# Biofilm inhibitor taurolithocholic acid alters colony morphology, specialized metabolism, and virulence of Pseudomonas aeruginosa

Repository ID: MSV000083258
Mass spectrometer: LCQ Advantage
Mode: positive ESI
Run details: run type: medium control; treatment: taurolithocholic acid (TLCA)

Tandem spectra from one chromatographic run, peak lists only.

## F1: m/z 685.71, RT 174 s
<productMz>667.65 666.53 462.14 461.26 460.24 447.54 445.78 444.57 430.75 429.78 428.76 428.10 387.84 386.22 373.45 360.51 359.52 358.55 357.89 356.83 355.79 354.82 298.60 285.19 268.71</productMz>
<height>682 147 109 504 680 149 377 301 886 9999 5644 104 160 220 305 496 1002 989 749 236 636 659 287 132 157</height>

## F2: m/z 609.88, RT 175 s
<productMz>609.81 606.01 592.50 576.56 481.83 414.68 386.46 385.69 372.64 371.99 370.74 354.75 312.71 298.66 297.78 284.63 281.89 280.89 268.77 266.74 252.47 238.55</productMz>
<height>705 149 152 462 148 146 2004 344 378 114 1031 9999 113 1232 218 1200 122 152 359 209 162 662</height>

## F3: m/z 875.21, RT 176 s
<productMz>875.15 855.90 842.58 827.14 822.06 814.45 812.91 811.75 810.80 804.75 802.51 799.01 758.90 747.67 742.09 715.18 691.13 656.10 648.03 642.63 633.53 589.76 544.43 534.72 515.24 338.07</productMz>
<height>9999 3079 1176 2945 914 989 2279 2381 859 6034 4928 2231 5947 890 483 2131 1370 4513 2409 2669 2616 994 2297 1552 2105 2236</height>

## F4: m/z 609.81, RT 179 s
<productMz>609.87 592.65 576.78 488.83 414.75 386.41 384.97 383.75 372.38 370.64 354.77 312.77 298.55 296.84 284.58 268.69 266.75 252.57 238.53 237.44</productMz>
<height>497 281 444 177 352 2109 106 159 790 644 9999 114 1186 139 1565 374 166 177 576 103</height>

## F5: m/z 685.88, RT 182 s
<productMz>685.64 684.12 667.72 654.51 652.54 462.39 461.46 460.35 447.49 446.64 445.57 430.75 429.82 428.81 428.07 391.75 387.42 386.50 374.57 373.76 373.06 371.99 360.61 359.60 358.57 357.85 356.69 355.80 354.76 312.72 300.17 294.98 273.85 238.43</productMz>
<height>421 333 153 103 162 113 451 839 160 207 376 3548 9999 6891 286 372 284 437 254 323 321 228 855 1664 1886 187 404 1086 786 167 119 177 115 300</height>

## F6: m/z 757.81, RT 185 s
<productMz>756.23 738.59 727.73 687.10 529.26 519.99 502.71 459.99 444.76 428.74 427.99 414.72 390.05 386.01 372.45 371.16 362.17 358.35 356.50 354.82 344.48 341.88 325.00 312.42 298.44 296.42 284.53 282.65 280.96 268.63 266.85 238.50</productMz>
<height>125 231 157 126 149 101 5253 198 222 3110 293 504 256 250 207 119 188 2455 113 857 284 191 146 1573 9999 238 197 396 662 102 907 140</height>

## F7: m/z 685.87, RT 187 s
<productMz>685.94 684.13 667.63 563.67 462.61 461.34 460.25 446.98 446.06 445.37 430.78 429.80 428.84 428.06 420.45 388.62 387.39 384.85 374.32 373.55 372.35 371.06 360.41 359.52 358.64 358.03 357.05 355.85 354.76 325.16 301.61 298.85 285.82 284.60 282.75</productMz>
<height>664 299 144 373 332 245 509 343 393 240 4717 9999 7009 152 109 372 365 153 361 451 588 231 1078 2142 1547 646 490 622 577 125 313 215 134 319 159</height>

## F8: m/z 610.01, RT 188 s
<productMz>609.78 592.45 576.73 488.79 443.64 414.76 386.46 385.72 372.47 370.70 358.48 354.75 298.57 284.63 280.86 268.73 238.62 237.85</productMz>
<height>1048 316 616 131 123 165 1730 217 377 897 116 9999 1206 865 187 170 513 140</height>

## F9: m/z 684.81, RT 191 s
<productMz>666.62 460.91 460.29 444.72 429.76 428.74 373.48 372.67 371.06 359.54 358.50 355.77 354.76 298.36 284.53 282.13</productMz>
<height>190 132 324 269 2515 9999 181 398 191 591 1826 396 1091 169 185 117</height>

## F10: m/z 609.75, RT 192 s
<productMz>609.55 592.64 576.79 505.90 482.51 480.52 414.79 386.41 385.59 372.47 371.40 370.70 358.54 354.75 316.33 302.51 298.57 284.69 282.59 268.62 266.67 252.65 238.42</productMz>
<height>236 256 439 102 115 100 310 1593 446 412 150 688 103 9999 149 103 1692 1557 140 180 330 105 547</height>

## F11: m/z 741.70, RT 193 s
<productMz>741.70 726.68 723.04 704.31 678.93 676.46 638.16 637.20 586.03 536.14 528.60 523.32 461.63</productMz>
<height>9999 4378 5853 1468 1248 6105 4192 3189 4583 4760 1846 3823 2368</height>

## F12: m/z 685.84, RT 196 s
<productMz>686.02 667.96 667.28 651.23 489.37 462.38 461.52 460.32 446.68 445.74 444.90 430.76 429.80 428.79 372.39 360.49 359.57 358.63 356.74 355.85 354.86 352.88 344.09 342.94 341.96 268.92</productMz>
<height>179 192 420 127 137 288 274 265 448 300 462 5013 9999 7629 449 1277 892 2574 643 602 797 152 178 268 302 139</height>

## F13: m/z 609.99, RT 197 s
<productMz>609.75 592.51 576.65 488.70 414.80 386.40 384.64 372.35 370.80 354.77 316.13 312.65 298.59 284.63 268.71 266.81 238.47 220.63</productMz>
<height>889 289 505 153 166 2041 133 565 881 9999 140 128 1262 1054 272 196 505 101</height>

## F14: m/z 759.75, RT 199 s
<productMz>758.08 741.62 727.29 678.71 535.21 518.40 504.74 503.74 502.69 460.56 430.74 429.71 428.70 415.90 415.17 360.28 359.51 358.46 357.51 355.81 354.87 313.60 312.51 300.54 299.58 298.61 297.91 297.11 284.70 283.76 281.86 280.83 268.78 267.87 266.68 237.84</productMz>
<height>263 750 298 266 264 331 2053 8219 4170 308 501 3913 3720 461 627 413 1313 844 490 385 275 714 903 894 4135 9999 2030 919 531 450 733 1400 286 395 796 355</height>

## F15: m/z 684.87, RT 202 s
<productMz>666.64 650.70 578.08 460.20 446.56 444.74 429.76 428.72 388.99 372.42 359.46 358.45 355.91 354.75 298.37 294.57 284.72 268.67 266.83</productMz>
<height>169 185 216 335 283 245 2321 9999 121 206 430 2329 480 920 157 186 117 191 112</height>

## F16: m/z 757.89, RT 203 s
<productMz>743.05 562.64 534.30 526.11 520.19 502.70 460.36 446.28 444.56 428.75 414.69 376.04 372.55 358.41 357.65 356.61 354.85 344.55 342.17 340.92 325.01 312.62 298.51 297.77 296.67 295.01 284.57 282.57 280.91 268.71 266.84 264.96 238.66 238.05</productMz>
<height>106 132 109 107 122 6923 245 137 303 2900 763 103 344 2973 101 129 773 365 213 139 144 713 9999 1377 437 108 294 1448 282 421 685 292 102 233</height>

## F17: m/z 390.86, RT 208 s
<productMz>278.62 260.47 259.56 180.59 166.63 162.80 148.86 112.49</productMz>
<height>8754 1645 632 418 5727 547 9999 558</height>

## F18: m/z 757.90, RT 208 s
<productMz>740.76 523.72 518.79 502.69 460.32 446.44 428.73 414.72 372.50 358.32 354.81 344.53 340.72 325.05 312.56 298.43 296.60 284.51 282.63 280.79 266.85 238.74</productMz>
<height>112 155 167 6152 179 140 3576 579 238 2324 574 119 157 167 785 9999 275 197 656 532 862 102</height>

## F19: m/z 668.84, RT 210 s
<productMz>668.78 659.35 650.87 649.55 648.24 640.97 638.72 637.09 624.77 623.78 622.65 621.27 607.11 596.37 540.55 539.32 495.79 443.63 431.99 390.79 327.06 244.18</productMz>
<height>6919 2175 2611 2941 625 477 9999 706 1568 1614 1869 1778 1373 895 939 871 1459 4128 4393 3348 2264 696</height>

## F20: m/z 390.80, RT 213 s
<productMz>358.49 278.62 273.37 260.31 259.13 194.03 180.63 166.69 165.84 162.94 148.86 120.76 112.40</productMz>
<height>167 7177 111 2082 119 108 270 5278 156 123 9999 142 509</height>

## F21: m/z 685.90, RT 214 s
<productMz>685.87 667.63 666.44 651.69 583.55 461.84 460.35 446.60 445.72 444.85 430.79 429.79 428.77 391.60 386.73 374.70 372.53 370.87 360.45 359.51 358.51 357.74 356.79 355.80 354.79 344.09 342.65 298.29 284.70 282.93 238.37</productMz>
<height>362 798 195 151 172 398 460 287 145 268 4465 9999 6810 333 205 161 268 136 1616 2506 1826 223 267 1330 1128 247 310 368 261 136 625</height>

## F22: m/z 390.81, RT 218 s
<productMz>358.48 278.63 277.61 276.97 260.51 259.87 180.58 166.66 162.85 148.90 112.56</productMz>
<height>102 8793 107 128 1661 529 617 5683 256 9999 401</height>

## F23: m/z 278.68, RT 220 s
<productMz>278.90 263.34 261.88 260.68 252.72 248.56 246.62 245.87 235.62 234.06 232.37 222.61 220.76 218.87 206.30 204.56 203.58 200.79 193.76 189.54 179.65 174.89 166.69 148.82 146.24 135.69 122.88 110.91</productMz>
<height>6968 1223 626 1400 1251 384 1517 230 868 208 672 1000 384 295 693 9999 814 346 804 258 757 771 8825 4205 359 253 440 433</height>

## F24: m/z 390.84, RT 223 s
<productMz>390.57 278.63 277.68 260.42 259.47 258.81 180.62 166.66 148.87 148.23 112.49</productMz>
<height>131 7216 102 2373 129 115 331 4270 9999 150 670</height>

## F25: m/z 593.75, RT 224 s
<productMz>593.92 586.02 584.32 579.18 578.23 576.68 565.25 564.11 563.40 538.14 536.23 516.86 505.89 484.65 480.30 475.81 466.56 465.15 464.00 435.24 424.11 333.82</productMz>
<height>8787 1567 4578 3038 1801 1198 1902 7498 711 1866 1570 4520 2697 3967 9999 2519 3407 5096 1814 916 2369 4592</height>

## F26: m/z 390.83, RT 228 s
<productMz>278.70 277.91 260.46 259.81 180.80 166.65 165.57 162.89 149.68 148.88 112.61 111.83</productMz>
<height>7519 523 1842 962 204 6357 116 394 103 9999 473 197</height>

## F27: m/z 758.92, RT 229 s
<productMz>743.42 740.47 589.50 535.55 533.92 520.45 503.73 502.74 501.12 460.36 446.15 444.73 429.77 428.74 427.82 415.69 414.78 398.97 372.32 359.58 358.40 355.37 354.72 341.69 325.04 316.01 312.82 299.48 298.53 297.75 294.73 284.57 282.49 280.82 266.84 265.15</productMz>
<height>144 1139 109 230 263 239 2529 9999 123 108 320 143 1623 5851 288 294 575 157 399 373 2704 127 756 114 118 251 806 2024 8697 532 165 175 467 1466 1118 156</height>

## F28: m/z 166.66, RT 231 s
<productMz>166.87 165.06 152.32 149.58 148.79 148.19 147.12 138.84 133.88 130.85 124.63 121.96 120.89 119.75 110.89 109.51 106.76 97.11 94.91 75.92</productMz>
<height>9999 225 262 850 3377 340 237 806 51 141 326 148 1584 2169 120 305 529 112 68 76</height>

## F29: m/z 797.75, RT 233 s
<productMz>797.98 787.58 779.02 764.83 754.61 752.88 737.83 731.40 721.89 720.58 699.61 695.78 694.02 684.16 673.57 666.78 642.53 626.43 596.09 589.79 588.73 581.20 574.79 568.99 547.92 543.95 516.15 472.25 463.03 427.15 306.60 266.91</productMz>
<height>2375 3076 2534 489 1854 1102 9999 2353 1213 433 3618 1488 1775 2239 705 1211 6376 660 905 6923 3213 412 989 2080 1041 604 1400 550 1056 974 1006 1041</height>

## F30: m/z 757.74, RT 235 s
<productMz>737.52 698.55 659.09 534.16 502.71 462.86 460.56 446.16 428.70 418.60 414.73 400.53 389.86 386.44 376.36 372.59 358.47 357.78 356.37 354.75 344.42 342.20 312.74 311.92 298.47 297.75 296.85 284.64 283.02 282.38 280.76 266.76 238.62</productMz>
<height>172 105 179 112 4350 113 174 395 3391 246 1119 320 112 192 137 145 2136 456 412 1084 137 277 392 153 9999 1168 241 312 108 762 832 1181 147</height>

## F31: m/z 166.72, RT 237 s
<productMz>166.85 165.18 149.67 148.63 138.88 134.73 120.86 119.79 119.01</productMz>
<height>9999 1049 434 3127 445 447 1084 1667 184</height>

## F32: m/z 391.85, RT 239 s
<productMz>358.68 278.61 260.32 258.78 258.05 256.84 180.75 166.66 148.89 112.65 111.84</productMz>
<height>123 9999 5825 193 246 102 118 2756 6620 552 154</height>

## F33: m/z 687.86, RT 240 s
<productMz>687.76 686.04 669.58 653.60 588.11 463.71 463.01 451.73 447.71 432.58 431.82 430.83 429.73 428.71 373.73 370.98 361.51 360.42 359.54 358.44 357.84 356.72 355.78 354.80 297.98</productMz>
<height>266 1017 726 339 375 256 368 280 262 1755 9999 8696 7182 2346 470 431 1225 1349 1606 706 564 1363 866 488 426</height>

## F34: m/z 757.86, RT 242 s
<productMz>740.51 677.95 584.65 571.69 534.25 502.68 460.48 446.13 444.70 428.72 414.76 386.26 372.42 358.44 354.78 344.45 342.45 325.03 312.48 298.48 297.70 297.07 284.54 282.51 280.87 268.83 266.75 238.43</productMz>
<height>145 124 112 106 161 5869 310 162 119 3923 1141 200 189 2702 641 230 184 148 871 9999 406 434 120 1142 580 151 598 200</height>

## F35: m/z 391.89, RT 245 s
<productMz>279.64 278.65 277.70 260.32 259.42 258.81 255.04 180.80 166.64 149.70 148.87 112.52 111.78</productMz>
<height>102 9999 134 6064 201 280 116 159 2783 262 7236 448 113</height>

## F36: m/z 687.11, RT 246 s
<productMz>686.80 685.15 669.70 668.71 597.96 491.66 489.10 462.58 461.27 447.18 445.96 431.75 430.82 429.81 428.79 392.15 374.53 373.35 372.04 361.48 360.54 359.46 358.81 358.04 356.68 355.71 354.53 344.32 342.68 325.30 314.88 299.53 298.47 285.91 239.66 224.52</productMz>
<height>2739 216 602 214 218 321 399 1134 1066 215 297 9857 9169 9999 3881 330 455 497 230 2096 2461 3076 258 2863 1413 602 853 361 342 335 359 428 227 406 298 212</height>

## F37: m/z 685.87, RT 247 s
<productMz>685.83 667.56 652.72 560.75 489.57 461.55 460.66 447.31 446.39 445.70 444.74 430.82 429.79 428.79 387.46 373.33 370.72 360.40 359.50 358.54 356.83 355.81 354.79 342.72 298.56 294.73 238.31 222.95</productMz>
<height>114 272 123 189 125 199 137 182 261 383 314 3793 9999 6600 225 205 248 443 1557 1840 475 826 765 223 429 152 224 135</height>

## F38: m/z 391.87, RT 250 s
<productMz>279.47 278.67 278.06 277.45 260.45 259.65 258.61 180.54 166.66 166.04 162.71 149.99 148.87 112.63</productMz>
<height>109 9999 622 100 4938 1138 187 226 4309 246 410 247 7372 475</height>

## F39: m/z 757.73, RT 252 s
<productMz>639.38 502.68 459.81 458.98 444.60 428.76 414.83 372.27 368.69 358.44 354.63 344.46 342.39 326.72 324.97 312.68 311.76 298.47 297.74 296.99 295.64 284.69 282.45 280.87 268.78 266.77 264.83 238.17 220.81</productMz>
<height>142 4462 119 207 145 2810 845 129 156 2915 424 715 484 129 200 408 330 9999 203 236 142 143 1440 772 175 834 245 135 115</height>

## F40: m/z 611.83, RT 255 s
<productMz>612.20 593.44 578.83 577.22 560.40 387.68 386.40 372.80 371.64 370.80 356.74 355.77 354.75 299.72 298.73 240.28 238.74 238.02</productMz>
<height>283 1957 762 505 474 720 1418 955 1265 986 4226 9999 6213 1148 1191 316 420 820</height>
